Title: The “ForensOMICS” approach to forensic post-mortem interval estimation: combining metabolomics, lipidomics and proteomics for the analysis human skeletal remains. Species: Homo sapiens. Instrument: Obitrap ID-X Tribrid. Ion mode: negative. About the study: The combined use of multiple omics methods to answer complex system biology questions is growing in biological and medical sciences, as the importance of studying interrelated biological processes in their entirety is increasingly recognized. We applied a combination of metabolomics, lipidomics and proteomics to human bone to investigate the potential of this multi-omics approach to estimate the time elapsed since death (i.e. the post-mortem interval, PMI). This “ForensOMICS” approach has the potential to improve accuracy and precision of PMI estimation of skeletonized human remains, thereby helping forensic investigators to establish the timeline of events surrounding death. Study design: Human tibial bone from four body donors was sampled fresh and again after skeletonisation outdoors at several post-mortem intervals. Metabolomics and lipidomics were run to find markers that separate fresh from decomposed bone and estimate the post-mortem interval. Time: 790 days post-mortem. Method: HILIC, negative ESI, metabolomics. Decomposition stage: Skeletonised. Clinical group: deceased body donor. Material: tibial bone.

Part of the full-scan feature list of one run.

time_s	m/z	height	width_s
787	728.809	2.1e4	16
788	1093.845	5.9e4	20
788	560.814	2.4e4	19
788	956.645	2.7e4	17
788	1183.894	2.2e4	9
790	958.716	3.8e4	15
790	1069.876	7.9e4	5
790	1050.799	4.9e4	23
791	830.535	2.5e4	21
791	982.676	2.5e4	28
791	721.409	2.1e4	26
791	1091.844	7.9e4	21
791	936.697	6.2e4	30
791	823.617	2.7e4	28
791	1095.844	2.3e4	15
792	1111.855	3.4e4	20
792	924.709	2.2e4	6
793	913.678	4.6e4	18
793	560.813	2.1e4	3
793	1092.846	6.3e4	22
793	440.284	4.2e4	23
793	970.646	2.6e4	16
794	1051.797	4.2e4	22
794	482.869	2.4e4	21
794	1105.875	2.1e4	21
795	756.751	2.3e4	40
795	938.700	3.1e4	24
795	840.781	2.2e4	35
797	830.753	2.2e4	5
798	1053.881	5.9e4	5
798	873.700	2.7e4	9
798	666.839	2.4e4	54
799	684.337	5.2e4	6
800	999.834	9.6e4	6
801	799.426	2.3e4	8
801	486.802	2.2e4	32
801	413.123	2.2e4	6
801	685.340	2.2e4	26
801	686.832	2.7e4	22
802	1069.730	3.1e4	20
802	388.857	2.3e4	24
803	1049.797	5.1e4	8
803	1095.843	2.2e4	5
803	987.693	7.5e4	27
803	560.812	3.1e4	5
803	756.545	2.4e4	6
803	830.535	2.2e4	5
803	527.288	2.1e4	16
804	842.791	2.3e4	29
805	721.409	2.2e4	4
805	660.823	2.6e4	33
805	618.351	2.3e4	20
805	792.608	2.2e4	6
810	1117.897	3.4e4	5
812	792.607	2.2e4	13
812	923.709	5.6e4	64
813	1015.818	2.2e4	17
815	693.537	2.8e4	33
815	958.716	3.0e4	18
815	608.319	2.6e4	17
815	624.861	2.4e4	51
816	1056.776	3.6e4	26
816	988.695	6.4e4	14
816	913.678	5.0e4	13
816	492.819	2.6e4	6
816	1183.895	2.6e4	7
817	600.851	2.2e4	37
817	516.819	2.2e4	48
818	989.695	3.0e4	14
818	873.699	2.5e4	17
818	946.650	2.5e4	2
819	987.693	7.2e4	14
819	1077.834	5.4e4	45
819	1194.925	2.7e4	8
819	559.306	2.2e4	11
821	936.696	6.5e4	17
821	421.324	2.2e4	35
821	907.882	2.3e4	4
822	1005.788	2.4e4	23
822	1128.813	2.4e4	5
823	832.762	2.2e4	8
824	778.809	2.7e4	20
824	948.740	2.2e4	26
825	1179.849	2.2e4	23
825	997.818	3.2e4	3
825	881.866	2.4e4	5
826	799.592	2.2e4	35
826	1069.806	2.2e4	28
829	1068.736	2.6e4	37
830	377.299	3.0e4	75
830	752.408	2.5e4	9
831	834.767	2.5e4	48
831	1181.894	2.6e4	20
832	875.611	2.2e4	10
832	836.769	2.1e4	26
833	1015.819	2.5e4	23
833	1180.852	2.2e4	35
833	989.790	1.0e5	61
833	1078.836	5.0e4	10
833	637.322	2.2e4	26
833	377.294	2.1e4	7
835	1068.808	2.6e4	31
836	1122.886	2.5e4	15
836	941.777	2.4e4	19
836	1063.828	2.3e4	16
836	847.668	2.2e4	22
837	1067.808	3.1e4	26
837	823.616	2.5e4	29
838	956.648	2.7e4	36
838	1121.884	5.3e4	45
838	990.791	4.8e4	83
838	1079.837	3.4e4	26
838	1187.870	2.5e4	12
839	385.937	2.5e4	10
839	1128.814	2.2e4	11
840	1055.774	4.2e4	15
840	1169.860	2.5e4	17
840	875.609	2.7e4	13
841	1119.880	8.6e4	71
841	1109.854	4.4e4	65
841	1182.896	2.3e4	31
841	895.653	2.2e4	51
842	1057.779	2.6e4	4
843	1112.855	2.5e4	67
843	988.697	2.3e4	13
843	834.767	2.3e4	27
844	760.765	3.6e4	7
845	981.760	3.8e4	38
846	1179.849	2.6e4	21
846	370.159	2.2e4	28
846	722.406	2.2e4	23
846	721.409	2.2e4	29
850	1128.815	2.5e4	8
850	939.626	2.2e4	24
850	830.751	2.2e4	5
852	570.337	2.1e4	2
855	1122.885	2.5e4	30
858	756.750	3.4e4	3
858	1180.853	2.4e4	15
858	946.650	2.4e4	46
859	1169.860	3.0e4	15
859	1181.893	2.7e4	19
859	608.319	2.1e4	3
859	1111.855	3.3e4	45
860	536.197	2.1e4	75
861	842.791	2.2e4	18
862	1110.857	4.1e4	26
862	660.822	2.7e4	47
864	502.849	3.3e4	12
865	756.545	2.5e4	68
865	1180.853	2.4e4	18
868	1013.817	2.3e4	19
869	1015.819	2.2e4	34
872	1078.834	2.1e4	12
873	782.828	2.3e4	18
873	1128.816	2.7e4	24
873	616.763	2.1e4	26
874	644.380	2.5e4	12
874	637.322	2.1e4	27
874	413.123	2.1e4	13
874	1187.870	2.1e4	9
876	946.651	2.3e4	24
880	519.388	2.8e4	11
880	939.627	2.5e4	27
881	720.780	2.1e4	8
890	751.407	2.3e4	60
893	956.649	2.2e4	8
